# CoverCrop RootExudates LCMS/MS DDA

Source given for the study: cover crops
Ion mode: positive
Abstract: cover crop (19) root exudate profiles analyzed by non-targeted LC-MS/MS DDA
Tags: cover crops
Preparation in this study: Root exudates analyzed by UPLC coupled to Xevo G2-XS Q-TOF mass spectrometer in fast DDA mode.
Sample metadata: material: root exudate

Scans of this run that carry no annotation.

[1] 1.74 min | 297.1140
84.047;0.156
86.019;0.111
86.024;0.321
86.056;0.038
87.060;0.051
99.061;0.111
100.032;0.043
100.040;0.118
100.048;0.101
102.059;0.067
112.043;0.043
112.115;0.065
113.020;0.047
117.068;0.092
123.082;0.058
123.112;0.122
127.049;0.061
128.032;0.434
128.041;0.165
129.033;0.067
136.061;0.041
140.081;0.040
144.069;0.038
145.060;1.000
147.046;0.040
147.083;0.064
174.107;0.051
181.147;0.041
196.179;0.041
200.071;0.089
205.161;0.080
215.973;0.048
217.108;0.044
245.133;0.054
252.090;0.045
254.045;0.072

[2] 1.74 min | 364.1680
69.029;0.043
110.070;0.036
112.086;0.091
114.058;0.034
114.064;0.040
132.069;0.168
136.996;0.050
137.056;0.035
138.020;0.036
144.070;0.059
146.070;0.131
147.087;0.045
150.100;0.063
171.069;0.031
174.066;0.031
185.091;0.077
189.087;0.049
196.133;0.057
197.144;0.064
204.025;0.031
214.107;0.038
214.142;1.000
214.153;0.384
215.164;0.070
218.146;0.040
223.082;0.034
232.154;0.092
263.142;0.034
282.053;0.033
303.140;0.053
311.155;0.034
316.078;0.048
336.136;0.034
346.190;0.256
346.212;0.085
347.186;0.079

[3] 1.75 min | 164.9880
53.041;0.033
77.039;0.217
80.051;0.068
81.034;0.260
91.058;0.123
93.070;0.116
103.054;1.000
107.051;0.061
109.080;0.034
120.081;0.932
137.024;0.068

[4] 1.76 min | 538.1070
97.030;0.059
110.061;0.056
130.066;0.063
153.067;0.054
157.068;0.056
177.035;0.054
178.079;0.063
210.039;0.063
231.051;0.243
231.064;0.052
234.046;0.056
247.027;0.061
265.034;0.102
273.244;0.061
281.142;0.065
288.060;0.065
300.020;0.054
306.059;1.000
306.212;0.092
308.080;0.074
317.025;0.077
334.045;0.214
334.057;0.248
348.078;0.059
366.163;0.052
380.874;0.117
392.058;0.126
400.154;0.068
406.138;0.054
407.006;0.072
438.480;0.054
466.171;0.052
492.231;0.095
503.034;0.061
509.224;0.095
520.129;0.056

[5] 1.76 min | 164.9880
68.996;0.076
77.038;0.192
79.051;0.041
79.056;0.079
81.034;0.374
91.053;0.070
91.063;0.129
93.065;0.101
103.055;0.906
106.065;0.036
120.082;1.000
137.017;0.041
137.027;0.117
148.046;0.037
149.055;0.037

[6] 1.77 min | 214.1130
53.045;0.093
55.053;0.133
72.044;0.496
83.087;0.660
84.047;0.045
85.027;0.644
85.034;0.161
86.059;0.092
86.066;0.111
88.040;0.037
96.045;0.060
96.052;0.115
97.049;0.032
98.065;0.074
98.099;0.286
105.037;0.038
107.060;0.033
114.054;1.000
114.104;0.047
115.036;0.040
116.059;0.033
126.054;0.038
132.065;0.629
132.072;0.205
154.121;0.058

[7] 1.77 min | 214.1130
53.042;0.041
55.052;0.043
55.056;0.190
55.060;0.051
69.034;0.065
72.045;0.720
73.033;0.068
79.051;0.037
81.065;0.038
81.071;0.061
83.085;0.397
84.042;0.031
84.048;0.073
85.029;0.882
86.033;0.052
86.061;0.070
86.067;0.061
96.049;0.039
97.047;0.038
98.089;0.030
99.010;0.032
109.103;0.038
110.099;0.058
110.105;0.031
114.055;1.000
115.047;0.053
117.055;0.034
126.131;0.047
132.064;0.458
132.072;0.189
135.044;0.035
142.069;0.050
146.081;0.040
150.089;0.032
156.102;0.034
158.018;0.036

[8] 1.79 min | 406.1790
95.069;0.071
98.035;0.031
100.114;0.032
112.109;0.050
127.035;0.046
130.109;0.079
142.124;0.032
160.074;0.037
166.067;0.061
178.134;0.031
196.059;0.045
226.037;0.036
236.109;0.055
244.157;1.000
245.149;0.038
245.161;0.199
245.980;0.034
270.154;0.030
280.158;0.039
370.194;0.046
403.139;0.037

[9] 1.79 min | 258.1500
70.062;0.091
82.066;0.158
84.047;0.158
84.082;0.085
94.063;0.100
96.079;0.299
100.076;0.120
100.086;0.146
107.070;0.073
111.042;0.196
112.110;0.185
112.123;0.182
114.088;0.837
114.095;1.000
115.099;0.170
126.017;0.085
126.072;0.146
127.073;0.258
128.034;0.076
131.160;0.091
142.045;0.111
143.044;0.082
154.055;0.082
159.057;0.073
160.077;0.246
163.086;0.088
168.096;0.073
178.123;0.229
183.158;0.193
185.108;0.105
186.074;0.218
187.033;0.082
195.117;0.091
196.065;0.085
206.119;0.278
213.084;0.094

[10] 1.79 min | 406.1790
76.025;0.049
85.034;0.041
94.069;0.033
96.044;0.048
97.033;0.048
97.082;0.032
99.043;0.033
127.040;0.112
139.074;0.055
144.010;0.031
147.073;0.052
162.080;0.083
185.030;0.032
188.106;0.031
215.136;0.055
226.145;0.062
244.147;0.302
244.157;1.000
245.147;0.049
245.160;0.083
256.062;0.036
315.012;0.031
373.118;0.032
375.154;0.033

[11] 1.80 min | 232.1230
55.055;0.033
72.045;0.172
83.085;0.089
83.090;0.050
85.029;0.252
114.055;0.244
132.066;0.525
214.144;1.000
215.148;0.090

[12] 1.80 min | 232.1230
55.054;0.037
72.045;0.158
83.086;0.105
83.091;0.043
85.029;0.277
114.055;0.259
132.066;0.531
214.144;1.000
215.148;0.081

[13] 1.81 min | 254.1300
95.059;0.036
101.021;0.035
107.089;0.031
110.068;0.050
111.065;0.064
122.098;0.034
125.067;0.055
125.073;0.249
137.052;0.031
137.076;0.031
138.089;0.035
138.138;0.047
144.079;0.047
149.007;0.042
149.078;0.032
155.076;0.034
155.085;0.062
156.074;0.040
160.072;0.053
167.116;0.271
170.015;0.040
173.096;0.088
178.123;0.034
195.114;1.000
196.121;0.084
196.140;0.060
208.056;0.032

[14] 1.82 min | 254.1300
70.064;0.077
84.054;0.034
95.058;0.089
98.061;0.084
110.106;0.052
112.090;0.046
117.070;0.031
123.041;0.051
125.041;0.088
125.067;0.101
125.074;0.173
135.015;0.031
136.081;0.030
151.027;0.041
155.078;0.046
167.115;0.174
194.059;0.043
194.157;0.032
195.115;1.000
196.005;0.032
196.116;0.063

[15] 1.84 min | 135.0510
77.036;0.140
77.040;0.307
78.043;0.057
79.053;0.083
79.059;0.040
91.055;0.085
91.063;0.047
95.049;0.034
95.058;0.174
107.051;1.000
108.051;0.055
108.058;0.031
120.057;0.082
120.079;0.032

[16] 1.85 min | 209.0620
77.038;0.155
77.044;0.291
79.051;0.060
93.071;0.034
95.058;0.034
104.006;0.043
105.033;1.000
105.042;0.190
106.035;0.116
106.041;0.063
110.063;0.031
110.084;0.039
114.068;0.035
118.069;0.206
120.080;0.036
121.034;0.048
124.989;0.040
126.041;0.044
130.073;0.071
133.027;0.039
137.105;0.052
145.075;0.095
146.061;0.198
146.066;0.078
147.888;0.032
168.073;0.032
192.067;0.040
193.083;0.075
194.045;0.035

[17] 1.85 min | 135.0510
77.034;0.115
77.041;0.369
79.059;0.056
81.068;0.031
91.049;0.041
91.055;0.130
91.061;0.069
107.051;1.000
115.054;0.069
119.036;0.046
119.047;0.048

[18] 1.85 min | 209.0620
77.037;0.237
82.070;0.035
93.072;0.047
104.048;0.045
105.034;1.000
105.041;0.272
118.064;0.079
146.063;0.040
151.089;0.037

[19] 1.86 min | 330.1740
69.037;0.077
112.113;1.000
113.116;0.087
114.060;0.084
116.073;0.211
128.039;0.090
133.057;0.319
138.056;0.082
145.061;0.174
159.087;0.129
160.077;0.106
165.075;0.084
172.060;0.150
172.071;0.208
182.928;0.087
184.102;0.135
188.094;0.098
188.106;0.150
196.077;0.156
198.150;0.205
199.150;0.084
201.105;0.100
215.177;0.095
219.184;0.095
224.129;0.079
231.095;0.116
241.094;0.108
247.131;0.153
254.162;0.100
270.988;0.082
271.144;0.113
287.032;0.090
295.095;0.121
300.146;0.161
313.172;0.169
313.190;0.106

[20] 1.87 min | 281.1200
60.080;0.035
105.071;0.037
107.049;0.097
133.066;0.127
134.061;0.981
148.077;0.056
176.071;0.134
235.145;1.000
236.149;0.170

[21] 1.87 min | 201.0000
57.049;0.105
67.057;0.105
70.061;0.055
77.041;0.364
78.037;0.053
78.043;0.140
80.972;0.053
80.978;0.053
81.070;0.079
83.045;0.053
85.027;0.105
86.021;0.090
86.097;0.116
88.037;0.071
92.056;0.061
97.974;0.066
98.078;0.053
98.988;0.173
102.045;0.055
103.047;0.160
103.056;1.000
106.077;0.076
107.040;0.058
109.065;0.063
109.103;0.124
110.099;0.084
112.043;0.087
113.057;0.063
116.980;0.058
124.897;0.111
132.077;0.084
138.126;0.061
141.069;0.063
155.064;0.185
156.062;0.063
158.061;0.058

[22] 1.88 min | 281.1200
105.069;0.049
107.051;0.105
131.050;0.034
133.066;0.099
134.061;1.000
135.066;0.044
148.074;0.066
149.023;0.043
152.056;0.038
176.068;0.081
176.077;0.085
235.145;0.848
236.148;0.096

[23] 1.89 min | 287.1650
81.033;0.090
83.084;0.122
87.043;0.117
97.093;0.122
98.058;0.128
98.068;0.126
98.080;0.155
100.112;0.223
100.119;0.219
109.070;0.120
112.110;1.000
113.118;0.112
113.123;0.221
116.071;0.251
116.087;0.071
128.056;0.124
128.068;0.114
128.082;0.102
135.084;0.071
140.143;0.140
146.055;0.100
152.078;0.116
160.090;0.104
166.050;0.075
169.074;0.181
178.098;0.088
184.025;0.073
185.093;0.079
186.118;0.106
200.007;0.106
205.113;0.083
212.086;0.114
240.101;0.096
269.156;0.110
270.089;0.151
270.108;0.090

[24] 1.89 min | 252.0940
112.108;0.033
121.028;0.032
123.093;0.030
135.058;0.046
135.065;0.032
141.069;0.044
149.025;1.000
153.065;0.031
153.077;0.041
193.048;0.251
193.060;0.170
194.055;0.059
198.128;0.030

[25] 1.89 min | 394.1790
112.054;0.031
112.109;0.033
181.105;0.035
196.129;0.051
196.136;0.039
214.143;0.064
226.136;0.068
226.148;0.162
232.153;0.061
244.155;1.000
244.179;0.040
245.159;0.249
262.161;0.083
279.103;0.031
350.237;0.033
376.200;0.181
377.209;0.050

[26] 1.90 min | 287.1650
80.052;0.152
83.086;0.254
85.063;0.144
86.062;0.169
87.045;0.378
98.057;0.256
100.112;0.155
101.120;0.212
102.051;0.150
104.068;0.151
104.076;0.214
106.067;0.167
107.066;0.107
112.106;0.190
112.113;1.000
116.071;0.446
125.061;0.130
127.086;0.107
140.141;0.359
144.101;0.141
154.087;0.135
159.085;0.155
160.078;0.152
170.084;0.282
177.107;0.130
188.129;0.223
189.047;0.102
192.069;0.155
192.145;0.102
199.111;0.155
200.109;0.217
205.087;0.147
227.098;0.127
241.078;0.161
242.106;0.121
270.086;0.157

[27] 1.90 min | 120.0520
77.039;1.000
78.043;0.044
91.055;0.407
102.046;0.060
103.054;0.746
104.058;0.044
118.065;0.059

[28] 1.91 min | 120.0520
77.039;1.000
78.043;0.045
91.055;0.336
102.048;0.115
103.054;0.803
104.060;0.042
118.063;0.036

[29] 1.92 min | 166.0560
77.039;0.147
77.045;0.044
84.960;0.038
91.055;0.093
93.070;0.055
103.055;1.000
104.058;0.068
120.081;0.816
121.084;0.071

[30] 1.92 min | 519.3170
98.039;0.055
118.083;0.032
185.053;0.035
215.124;0.051
232.156;0.059
241.136;0.065
241.147;0.063
241.159;0.047
244.155;1.000
245.158;0.076
262.165;0.967
263.152;0.050
263.176;0.176
302.115;0.064
339.973;0.033
343.206;0.048
347.187;0.037
376.256;0.063
418.181;0.035
486.069;0.039
